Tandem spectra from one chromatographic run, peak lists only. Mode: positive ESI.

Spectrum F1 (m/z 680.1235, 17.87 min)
mz:104.106 ab:13
mz:146.981 ab:14
mz:184.072 ab:100
mz:185.075 ab:18
mz:186.076 ab:3
mz:203.007 ab:2
mz:262.081 ab:2
mz:313.271 ab:4
mz:459.244 ab:23
mz:518.317 ab:19

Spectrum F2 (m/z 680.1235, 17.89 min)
mz:184.010 ab:49
mz:185.077 ab:14
mz:306.139 ab:4
mz:308.264 ab:5
mz:368.221 ab:6
mz:443.951 ab:4
mz:451.322 ab:6
mz:452.340 ab:5
mz:473.439 ab:4
mz:506.433 ab:4
mz:518.346 ab:100
mz:528.581 ab:6
mz:537.271 ab:4
mz:545.154 ab:4
mz:577.296 ab:15
mz:593.417 ab:8
mz:597.404 ab:5
mz:603.455 ab:4
mz:605.911 ab:6
mz:617.597 ab:5
mz:620.328 ab:11
mz:624.346 ab:4
mz:628.953 ab:6
mz:636.750 ab:6
mz:637.502 ab:7
mz:648.269 ab:9
mz:662.329 ab:37
mz:663.407 ab:10

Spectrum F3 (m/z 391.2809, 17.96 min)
mz:71.102 ab:13
mz:113.129 ab:31
mz:149.010 ab:100
mz:167.057 ab:16
mz:261.010 ab:21
mz:278.346 ab:2
mz:279.100 ab:86
mz:331.141 ab:2
mz:333.293 ab:4
mz:346.267 ab:4
mz:349.261 ab:3
mz:355.372 ab:3
mz:373.277 ab:10
mz:374.307 ab:7

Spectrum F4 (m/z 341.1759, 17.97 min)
mz:81.113 ab:8
mz:85.036 ab:75
mz:95.127 ab:17
mz:111.084 ab:13
mz:137.126 ab:12
mz:151.004 ab:6
mz:180.948 ab:5
mz:191.082 ab:6
mz:195.063 ab:7
mz:199.159 ab:7
mz:209.078 ab:7
mz:211.070 ab:12
mz:239.169 ab:96
mz:251.197 ab:6
mz:253.172 ab:8
mz:257.197 ab:9
mz:265.237 ab:9
mz:267.149 ab:14
mz:277.326 ab:5
mz:281.186 ab:40
mz:282.169 ab:7
mz:283.200 ab:7
mz:285.156 ab:28
mz:296.276 ab:5
mz:299.226 ab:19
mz:309.196 ab:27
mz:323.177 ab:100
mz:324.132 ab:20

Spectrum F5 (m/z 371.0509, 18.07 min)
mz:129.058 ab:3
mz:146.991 ab:2
mz:195.015 ab:8
mz:241.177 ab:4
mz:259.182 ab:12
mz:295.060 ab:5
mz:310.297 ab:4
mz:311.177 ab:100
mz:312.178 ab:4
mz:328.985 ab:43
mz:330.115 ab:14
mz:353.239 ab:14
mz:355.014 ab:31

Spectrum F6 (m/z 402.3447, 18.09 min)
mz:85.001 ab:11
mz:86.039 ab:3
mz:239.212 ab:6
mz:240.195 ab:13
mz:241.192 ab:6
mz:341.277 ab:16
mz:342.259 ab:100
mz:343.245 ab:88
mz:343.900 ab:5
mz:384.281 ab:3
mz:402.342 ab:45

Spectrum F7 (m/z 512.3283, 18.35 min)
mz:104.106 ab:50
mz:184.072 ab:100
mz:185.076 ab:2
mz:494.320 ab:6
mz:512.329 ab:12

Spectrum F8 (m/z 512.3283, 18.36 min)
mz:183.975 ab:28
mz:258.116 ab:5
mz:453.374 ab:2
mz:494.302 ab:100
mz:495.404 ab:13
mz:503.108 ab:4

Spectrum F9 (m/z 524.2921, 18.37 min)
mz:125.069 ab:2
mz:184.041 ab:92
mz:185.040 ab:29
mz:186.097 ab:22
mz:478.421 ab:5
mz:496.402 ab:4
mz:504.514 ab:3
mz:506.354 ab:100
mz:507.148 ab:3

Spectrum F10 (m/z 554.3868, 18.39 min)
mz:104.106 ab:44
mz:145.099 ab:6
mz:169.830 ab:6
mz:184.072 ab:100
mz:194.223 ab:6
mz:206.154 ab:6
mz:208.984 ab:6
mz:306.245 ab:6
mz:401.906 ab:6
mz:413.301 ab:21
mz:496.331 ab:15
mz:538.837 ab:6

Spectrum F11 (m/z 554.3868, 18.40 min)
mz:184.024 ab:6
mz:413.280 ab:28
mz:496.326 ab:100
mz:536.300 ab:18
mz:537.276 ab:2

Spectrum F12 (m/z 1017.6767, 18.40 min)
mz:104.107 ab:21
mz:184.072 ab:100
mz:478.326 ab:5
mz:496.337 ab:25
mz:522.352 ab:5

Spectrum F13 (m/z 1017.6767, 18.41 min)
mz:478.338 ab:15
mz:496.322 ab:99
mz:504.349 ab:10
mz:510.339 ab:9
mz:522.345 ab:100
mz:522.988 ab:3
mz:536.377 ab:7
mz:625.443 ab:40
mz:679.388 ab:6
mz:958.648 ab:2

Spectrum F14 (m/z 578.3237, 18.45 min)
mz:184.085 ab:11
mz:240.190 ab:4
mz:266.219 ab:2
mz:267.971 ab:2
mz:294.062 ab:3
mz:321.933 ab:26
mz:457.269 ab:2
mz:462.347 ab:7
mz:488.253 ab:12
mz:504.392 ab:4
mz:518.319 ab:42
mz:519.272 ab:43
mz:520.228 ab:4
mz:530.116 ab:2
mz:533.095 ab:2
mz:535.391 ab:3
mz:542.054 ab:4
mz:560.231 ab:100
mz:561.283 ab:4
mz:564.713 ab:2
mz:569.937 ab:4

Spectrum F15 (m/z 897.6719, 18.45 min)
mz:104.107 ab:2
mz:184.073 ab:2
mz:341.267 ab:8
mz:342.270 ab:10
mz:343.273 ab:4
mz:400.340 ab:73
mz:401.343 ab:100
mz:402.346 ab:56

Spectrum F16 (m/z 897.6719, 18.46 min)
mz:400.296 ab:71
mz:401.307 ab:100
mz:402.287 ab:60
mz:496.287 ab:6
mz:497.294 ab:10
mz:498.325 ab:6

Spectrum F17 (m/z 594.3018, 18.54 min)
mz:183.987 ab:24
mz:240.180 ab:3
mz:431.204 ab:3
mz:475.249 ab:11
mz:478.243 ab:11
mz:520.318 ab:2
mz:534.264 ab:100
mz:535.244 ab:23
mz:576.388 ab:4

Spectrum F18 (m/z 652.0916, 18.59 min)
mz:143.014 ab:2
mz:170.980 ab:11
mz:496.332 ab:8
mz:497.406 ab:16
mz:596.300 ab:2
mz:633.427 ab:2
mz:634.985 ab:100

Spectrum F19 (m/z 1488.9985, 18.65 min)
mz:498.781 ab:8
mz:510.602 ab:5
mz:598.385 ab:2
mz:599.586 ab:10
mz:991.743 ab:28
mz:992.717 ab:97
mz:993.806 ab:100
mz:1013.557 ab:4
mz:1014.339 ab:4
mz:1021.618 ab:12
mz:1489.002 ab:8

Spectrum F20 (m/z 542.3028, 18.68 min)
mz:184.084 ab:31
mz:240.065 ab:5
mz:258.079 ab:8
mz:356.097 ab:4
mz:384.231 ab:8
mz:397.212 ab:3
mz:401.314 ab:24
mz:410.224 ab:4
mz:411.217 ab:3
mz:426.241 ab:6
mz:438.259 ab:3
mz:440.412 ab:3
mz:453.410 ab:5
mz:454.359 ab:6
mz:468.371 ab:6
mz:481.278 ab:7
mz:482.435 ab:11
mz:483.392 ab:35
mz:491.908 ab:3
mz:495.066 ab:3
mz:497.404 ab:3
mz:506.374 ab:3
mz:507.447 ab:8
mz:508.423 ab:4
mz:513.732 ab:3
mz:524.276 ab:100
mz:525.414 ab:23
mz:533.524 ab:5

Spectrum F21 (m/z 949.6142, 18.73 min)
mz:349.190 ab:6
mz:436.287 ab:5
mz:452.442 ab:9
mz:492.279 ab:8
mz:496.419 ab:100
mz:497.543 ab:9
mz:510.350 ab:22
mz:557.376 ab:8
mz:564.114 ab:12
mz:617.547 ab:5
mz:658.377 ab:7
mz:677.301 ab:7
mz:689.842 ab:8
mz:690.506 ab:10
mz:737.455 ab:8
mz:746.816 ab:10
mz:758.339 ab:7
mz:773.532 ab:30
mz:780.000 ab:20
mz:810.827 ab:10
mz:823.480 ab:9
mz:846.477 ab:66
mz:860.375 ab:5
mz:867.431 ab:7
mz:889.566 ab:6
mz:891.432 ab:14
mz:892.302 ab:30
mz:931.580 ab:17

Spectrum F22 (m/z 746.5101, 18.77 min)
mz:177.076 ab:2
mz:184.055 ab:13
mz:240.058 ab:7
mz:264.961 ab:3
mz:309.324 ab:4
mz:315.360 ab:4
mz:434.219 ab:10
mz:459.349 ab:3
mz:462.330 ab:3
mz:491.273 ab:4
mz:503.376 ab:2
mz:506.261 ab:2
mz:518.402 ab:20
mz:519.276 ab:4
mz:520.384 ab:7
mz:547.262 ab:4
mz:605.503 ab:10
mz:669.386 ab:2
mz:674.017 ab:2
mz:687.477 ab:51
mz:688.355 ab:8
mz:690.330 ab:3
mz:695.238 ab:5
mz:714.294 ab:2
mz:715.928 ab:4
mz:728.566 ab:20
mz:729.506 ab:100
mz:730.233 ab:3

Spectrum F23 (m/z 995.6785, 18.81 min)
mz:104.106 ab:90
mz:105.110 ab:25
mz:106.110 ab:4
mz:184.072 ab:100
mz:185.075 ab:33
mz:186.076 ab:26
mz:187.079 ab:4
mz:459.248 ab:2
mz:460.250 ab:3
mz:478.329 ab:5
mz:479.329 ab:8
mz:480.331 ab:11
mz:481.336 ab:6
mz:482.335 ab:2
mz:496.336 ab:16
mz:497.340 ab:43
mz:498.342 ab:56
mz:499.344 ab:40
mz:500.345 ab:14

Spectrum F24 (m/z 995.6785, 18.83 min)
mz:400.414 ab:8
mz:478.331 ab:5
mz:479.317 ab:12
mz:480.406 ab:15
mz:481.389 ab:6
mz:482.337 ab:6
mz:496.435 ab:32
mz:497.330 ab:100
mz:498.368 ab:95
mz:499.346 ab:88
mz:500.339 ab:44
mz:511.458 ab:5
mz:512.474 ab:4
mz:518.359 ab:8
mz:519.442 ab:11
mz:520.402 ab:8
mz:522.474 ab:7
mz:523.422 ab:6
mz:599.674 ab:5
mz:600.584 ab:21
mz:601.511 ab:31
mz:602.545 ab:26
mz:603.602 ab:17
mz:768.611 ab:7
mz:934.672 ab:13
mz:936.609 ab:7
mz:937.896 ab:10
mz:977.795 ab:11

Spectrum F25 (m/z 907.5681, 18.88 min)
mz:313.179 ab:13
mz:393.144 ab:2
mz:436.220 ab:22
mz:454.250 ab:100

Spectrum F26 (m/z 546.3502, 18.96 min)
mz:183.987 ab:36
mz:486.235 ab:2
mz:487.280 ab:11
mz:528.325 ab:100
mz:529.418 ab:5

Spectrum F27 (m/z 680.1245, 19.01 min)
mz:104.106 ab:23
mz:150.888 ab:2
mz:184.072 ab:100
mz:185.075 ab:12
mz:339.732 ab:2
mz:352.216 ab:3
mz:431.475 ab:2
mz:459.244 ab:14
mz:496.332 ab:3
mz:518.319 ab:5
mz:519.099 ab:2
mz:618.651 ab:3
mz:637.872 ab:2

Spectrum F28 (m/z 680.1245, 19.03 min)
mz:184.059 ab:86
mz:185.094 ab:20
mz:287.139 ab:11
mz:351.233 ab:16
mz:352.132 ab:23
mz:393.153 ab:9
mz:478.419 ab:8
mz:479.375 ab:11
mz:496.465 ab:13
mz:497.321 ab:19
mz:510.517 ab:9
mz:516.290 ab:17
mz:518.363 ab:100
mz:539.290 ab:24
mz:576.280 ab:11
mz:586.902 ab:9
mz:606.286 ab:9
mz:619.403 ab:9
mz:620.452 ab:9
mz:621.449 ab:10
mz:628.941 ab:14
mz:636.466 ab:20
mz:649.990 ab:24
mz:655.691 ab:9
mz:659.725 ab:10
mz:661.472 ab:33
mz:662.467 ab:39
mz:663.419 ab:25

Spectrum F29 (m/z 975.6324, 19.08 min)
mz:322.347 ab:4
mz:386.104 ab:7
mz:438.130 ab:4
mz:480.350 ab:6
mz:496.481 ab:20
mz:498.185 ab:4
mz:500.190 ab:5
mz:502.207 ab:4
mz:554.298 ab:6
mz:620.265 ab:10
mz:634.178 ab:5
mz:663.667 ab:7
mz:675.998 ab:25
mz:677.267 ab:5
mz:694.278 ab:6
mz:695.591 ab:5
mz:711.366 ab:9
mz:727.633 ab:8
mz:851.908 ab:4
mz:872.392 ab:15
mz:903.889 ab:5
mz:912.665 ab:4
mz:914.581 ab:100
mz:915.375 ab:18
mz:917.213 ab:12
mz:931.453 ab:5
mz:949.581 ab:5
mz:957.781 ab:7

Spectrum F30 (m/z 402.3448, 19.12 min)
mz:85.067 ab:7
mz:86.044 ab:4
mz:239.242 ab:5
mz:240.102 ab:7
mz:241.258 ab:4
mz:341.334 ab:5
mz:342.228 ab:48
mz:343.227 ab:100
mz:357.225 ab:2
mz:366.250 ab:3
mz:384.278 ab:13

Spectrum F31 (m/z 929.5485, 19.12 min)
mz:261.970 ab:2
mz:274.954 ab:4
mz:292.966 ab:6
mz:299.985 ab:3
mz:313.271 ab:27
mz:317.996 ab:10
mz:330.982 ab:4
mz:348.990 ab:4
mz:415.220 ab:10
mz:420.232 ab:2
mz:433.229 ab:72
mz:476.270 ab:32
mz:513.182 ab:17
mz:531.193 ab:21
mz:538.212 ab:12
mz:556.224 ab:42
mz:569.208 ab:46
mz:574.233 ab:9
mz:587.218 ab:14
mz:807.436 ab:100
mz:825.447 ab:34
mz:843.454 ab:5

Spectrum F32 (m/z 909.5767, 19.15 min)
mz:313.238 ab:11
mz:314.283 ab:8
mz:315.202 ab:8
mz:394.282 ab:3
mz:436.294 ab:15
mz:437.244 ab:24
mz:438.220 ab:14
mz:454.278 ab:68
mz:455.281 ab:100
mz:456.244 ab:62
mz:457.088 ab:4
mz:806.470 ab:3
mz:848.493 ab:2
mz:891.325 ab:5

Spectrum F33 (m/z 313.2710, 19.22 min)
mz:69.072 ab:7
mz:81.112 ab:42
mz:83.033 ab:31
mz:97.125 ab:26
mz:99.107 ab:12
mz:103.134 ab:5
mz:109.129 ab:52
mz:111.108 ab:11
mz:123.067 ab:37
mz:125.155 ab:11
mz:137.004 ab:17
mz:139.139 ab:6
mz:149.187 ab:12
mz:151.121 ab:16
mz:163.137 ab:6
mz:169.188 ab:6
mz:183.216 ab:5
mz:201.095 ab:5
mz:205.154 ab:6
mz:219.203 ab:9
mz:221.264 ab:23
mz:239.210 ab:96
mz:253.066 ab:22
mz:255.199 ab:5
mz:257.262 ab:100
mz:267.199 ab:19
mz:271.222 ab:19
mz:295.206 ab:41

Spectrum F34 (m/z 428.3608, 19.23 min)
mz:184.182 ab:11
mz:208.960 ab:6
mz:247.216 ab:6
mz:248.254 ab:10
mz:249.226 ab:10
mz:255.187 ab:7
mz:256.213 ab:11
mz:257.105 ab:6
mz:265.240 ab:9
mz:266.313 ab:20
mz:267.277 ab:16
mz:269.247 ab:14
mz:270.152 ab:26
mz:271.176 ab:13
mz:283.244 ab:6
mz:284.179 ab:13
mz:285.188 ab:12
mz:298.277 ab:11
mz:299.164 ab:13
mz:312.239 ab:14
mz:313.233 ab:13
mz:318.895 ab:34
mz:327.220 ab:6
mz:341.065 ab:25
mz:368.345 ab:55
mz:369.258 ab:100
mz:410.336 ab:29
mz:411.242 ab:9

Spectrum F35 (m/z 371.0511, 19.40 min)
mz:128.985 ab:10
mz:147.104 ab:10
mz:161.054 ab:3
mz:175.174 ab:2
mz:194.974 ab:24
mz:203.050 ab:6
mz:237.046 ab:3
mz:241.133 ab:14
mz:252.907 ab:3
mz:259.080 ab:35
mz:269.054 ab:7
mz:271.008 ab:4
mz:286.904 ab:2
mz:294.925 ab:16
mz:311.048 ab:20
mz:312.271 ab:5
mz:313.147 ab:2
mz:324.364 ab:2
mz:326.202 ab:2
mz:328.919 ab:100
mz:329.796 ab:6
mz:352.261 ab:6
mz:353.113 ab:42
mz:354.202 ab:6
mz:355.037 ab:91
mz:355.849 ab:3

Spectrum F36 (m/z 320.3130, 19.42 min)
mz:89.111 ab:6
mz:98.978 ab:4
mz:107.128 ab:61
mz:121.133 ab:3
mz:139.044 ab:4
mz:151.084 ab:4
mz:208.224 ab:5
mz:211.088 ab:3
mz:218.079 ab:10
mz:221.142 ab:4
mz:223.147 ab:4
mz:232.202 ab:5
mz:237.186 ab:5
mz:239.181 ab:5
mz:245.141 ab:4
mz:257.030 ab:4
mz:260.115 ab:10
mz:263.221 ab:8
mz:264.935 ab:5
mz:275.242 ab:100
mz:277.228 ab:7
mz:279.114 ab:9
mz:285.175 ab:12
mz:288.187 ab:4
mz:293.020 ab:5
mz:302.231 ab:32
mz:303.134 ab:40
mz:311.104 ab:6

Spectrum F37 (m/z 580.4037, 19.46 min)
mz:184.044 ab:62
mz:258.083 ab:61
mz:280.972 ab:5
mz:282.301 ab:5
mz:307.203 ab:15
mz:314.008 ab:6
mz:346.176 ab:7
mz:349.064 ab:10
mz:360.202 ab:6
mz:364.225 ab:14
mz:386.163 ab:14
mz:411.472 ab:6
mz:426.375 ab:10
mz:467.531 ab:7
mz:481.369 ab:5
mz:504.437 ab:5
mz:517.346 ab:13
mz:519.306 ab:10
mz:520.313 ab:26
mz:521.253 ab:21
mz:522.364 ab:100
mz:528.714 ab:12
mz:532.404 ab:9
mz:535.527 ab:8
mz:536.433 ab:6
mz:562.531 ab:46
mz:563.471 ab:15
mz:571.750 ab:11

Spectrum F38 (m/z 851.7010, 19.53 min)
mz:99.018 ab:3
mz:104.106 ab:6
mz:160.978 ab:3
mz:184.072 ab:5
mz:206.101 ab:3
mz:253.223 ab:3
mz:256.257 ab:4
mz:334.380 ab:4
mz:351.431 ab:3
mz:399.948 ab:3
mz:411.371 ab:8
mz:426.355 ab:100
mz:437.204 ab:6
mz:445.107 ab:4
mz:445.264 ab:18
mz:463.268 ab:4
mz:491.239 ab:27
mz:500.168 ab:3
mz:509.245 ab:20
mz:527.021 ab:4
mz:533.657 ab:3
mz:668.530 ab:6
mz:790.518 ab:11
mz:792.526 ab:53
mz:800.819 ab:4
mz:828.716 ab:4

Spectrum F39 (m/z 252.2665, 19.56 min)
mz:81.067 ab:18
mz:95.114 ab:31
mz:109.033 ab:16
mz:111.023 ab:5
mz:123.130 ab:9
mz:138.058 ab:18
mz:140.080 ab:20
mz:141.138 ab:6
mz:151.131 ab:14
mz:153.188 ab:6
mz:154.124 ab:7
mz:155.154 ab:8
mz:166.135 ab:6
mz:176.205 ab:7
mz:178.143 ab:6
mz:179.037 ab:6
mz:180.059 ab:17
mz:192.119 ab:13
mz:193.112 ab:20
mz:194.138 ab:10
mz:195.095 ab:100
mz:196.160 ab:15
mz:208.146 ab:12
mz:210.166 ab:16
mz:211.219 ab:10
mz:234.243 ab:59
mz:235.162 ab:16
mz:236.193 ab:13

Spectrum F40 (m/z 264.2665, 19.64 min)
mz:71.890 ab:4
mz:95.071 ab:2
mz:97.102 ab:4
mz:123.133 ab:6
mz:124.065 ab:7
mz:125.072 ab:3
mz:135.064 ab:4
mz:148.167 ab:2
mz:149.145 ab:4
mz:154.105 ab:5
mz:161.147 ab:4
mz:162.147 ab:4
mz:163.154 ab:4
mz:165.147 ab:8
mz:166.127 ab:7
mz:179.213 ab:3
mz:184.128 ab:3
mz:190.192 ab:5
mz:199.186 ab:3
mz:204.144 ab:93
mz:205.088 ab:7
mz:206.136 ab:3
mz:206.977 ab:10
mz:208.154 ab:4
mz:221.194 ab:4
mz:223.135 ab:4
mz:246.154 ab:100
mz:247.166 ab:21

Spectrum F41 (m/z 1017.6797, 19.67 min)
mz:104.106 ab:65
mz:184.072 ab:100
mz:258.108 ab:3
mz:478.326 ab:10
mz:496.336 ab:42
mz:504.341 ab:9
mz:522.351 ab:41

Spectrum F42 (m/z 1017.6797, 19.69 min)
mz:478.297 ab:13
mz:496.275 ab:72
mz:497.074 ab:3
mz:504.392 ab:12
mz:510.384 ab:7
mz:522.319 ab:100
mz:523.245 ab:3
mz:536.409 ab:4
mz:599.456 ab:22
mz:625.434 ab:31
mz:689.520 ab:7
mz:717.504 ab:4
mz:718.554 ab:3
mz:958.536 ab:2
mz:999.736 ab:5

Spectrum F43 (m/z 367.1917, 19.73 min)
mz:84.967 ab:7
mz:147.088 ab:10
mz:157.045 ab:12
mz:158.990 ab:7
mz:219.206 ab:9
mz:227.054 ab:14
mz:233.219 ab:9
mz:240.957 ab:14
mz:247.224 ab:23
mz:255.112 ab:30
mz:261.261 ab:7
mz:265.132 ab:46
mz:267.070 ab:7
mz:269.149 ab:31
mz:283.152 ab:26
mz:293.140 ab:27
mz:297.191 ab:37
mz:307.050 ab:23
mz:308.180 ab:16
mz:309.178 ab:15
mz:310.193 ab:8
mz:311.214 ab:35
mz:325.251 ab:25
mz:325.939 ab:7
mz:331.258 ab:13
mz:335.323 ab:7
mz:349.209 ab:100
mz:350.204 ab:8

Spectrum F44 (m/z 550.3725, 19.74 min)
mz:104.106 ab:6
mz:184.072 ab:100
mz:185.076 ab:28
mz:186.076 ab:16
mz:532.362 ab:3
mz:550.377 ab:3

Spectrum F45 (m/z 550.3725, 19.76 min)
mz:184.032 ab:89
mz:184.986 ab:28
mz:185.997 ab:17
mz:221.095 ab:5
mz:295.066 ab:3
mz:356.266 ab:4
mz:367.333 ab:2
mz:368.280 ab:2
mz:369.059 ab:3
mz:443.214 ab:4
mz:495.212 ab:2
mz:530.385 ab:5
mz:532.342 ab:100
mz:533.207 ab:13

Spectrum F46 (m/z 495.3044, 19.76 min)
mz:104.106 ab:41
mz:184.072 ab:100
mz:313.272 ab:4
mz:419.249 ab:2
mz:478.326 ab:10

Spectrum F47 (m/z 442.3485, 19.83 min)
mz:104.056 ab:10
mz:137.914 ab:78
mz:138.969 ab:15
mz:144.019 ab:15
mz:147.102 ab:9
mz:155.134 ab:15
mz:161.040 ab:15
mz:167.941 ab:68
mz:179.075 ab:13
mz:184.224 ab:13
mz:186.008 ab:99
mz:204.093 ab:22
mz:241.135 ab:11
mz:245.198 ab:26
mz:257.109 ab:9
mz:263.129 ab:31
mz:281.202 ab:62
mz:283.338 ab:10
mz:351.196 ab:10
mz:365.323 ab:13
mz:371.214 ab:11
mz:379.423 ab:16
mz:382.278 ab:30
mz:383.245 ab:42
mz:384.232 ab:12
mz:397.173 ab:45
mz:424.211 ab:100
mz:425.338 ab:53

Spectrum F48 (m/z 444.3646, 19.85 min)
mz:103.055 ab:6
mz:144.996 ab:45
mz:162.964 ab:21
mz:180.993 ab:14
mz:195.126 ab:11
mz:247.303 ab:18
mz:265.188 ab:46
mz:269.091 ab:8
mz:283.187 ab:14
mz:284.156 ab:8
mz:285.298 ab:8
mz:290.227 ab:7
mz:309.296 ab:22
mz:321.392 ab:8
mz:352.213 ab:8
mz:356.249 ab:6
mz:367.225 ab:92
mz:368.233 ab:9
mz:381.242 ab:22
mz:384.260 ab:13
mz:385.338 ab:100
mz:386.281 ab:21
mz:399.226 ab:41
mz:412.262 ab:10
mz:414.286 ab:28
mz:426.216 ab:29
mz:427.309 ab:32
mz:429.187 ab:57

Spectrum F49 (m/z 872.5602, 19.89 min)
mz:104.106 ab:100
mz:124.999 ab:2
mz:184.072 ab:66
mz:221.004 ab:3
mz:239.014 ab:3
mz:240.099 ab:2
mz:339.289 ab:2
mz:351.215 ab:4
mz:488.296 ab:14
mz:504.341 ab:7
mz:534.278 ab:6
mz:544.321 ab:4

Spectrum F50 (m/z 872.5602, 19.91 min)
mz:183.941 ab:19
mz:184.788 ab:2
mz:263.223 ab:3
mz:330.304 ab:3
mz:473.244 ab:4
mz:535.290 ab:4
mz:544.305 ab:11
mz:551.547 ab:5
mz:573.377 ab:2
mz:588.144 ab:3
mz:599.625 ab:6
mz:604.238 ab:2
mz:626.599 ab:3
mz:686.607 ab:5
mz:687.631 ab:100
mz:688.682 ab:4
mz:757.440 ab:3
mz:769.707 ab:5
mz:785.427 ab:5
mz:803.118 ab:2
mz:811.450 ab:5
mz:812.265 ab:3
mz:813.492 ab:13
mz:814.452 ab:3
mz:821.115 ab:5
mz:844.478 ab:2
mz:854.521 ab:16
mz:855.636 ab:18

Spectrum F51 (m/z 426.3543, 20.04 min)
mz:149.165 ab:3
mz:153.060 ab:3
mz:157.064 ab:6
mz:167.166 ab:3
mz:177.176 ab:2
mz:181.162 ab:2
mz:195.209 ab:3
mz:209.174 ab:2
mz:213.214 ab:2
mz:227.144 ab:4
mz:241.122 ab:9
mz:247.205 ab:14
mz:255.121 ab:12
mz:265.209 ab:22
mz:269.149 ab:17
mz:283.179 ab:24
mz:297.173 ab:20
mz:311.206 ab:19
mz:325.243 ab:5
mz:367.302 ab:100
mz:368.350 ab:7

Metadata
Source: Mus musculus
Method: LC-MS/MS lipidomics, HSS T3 column, Velos Orbitrap, positive mode
Strain: C57BL/6J
Material: lung
Title: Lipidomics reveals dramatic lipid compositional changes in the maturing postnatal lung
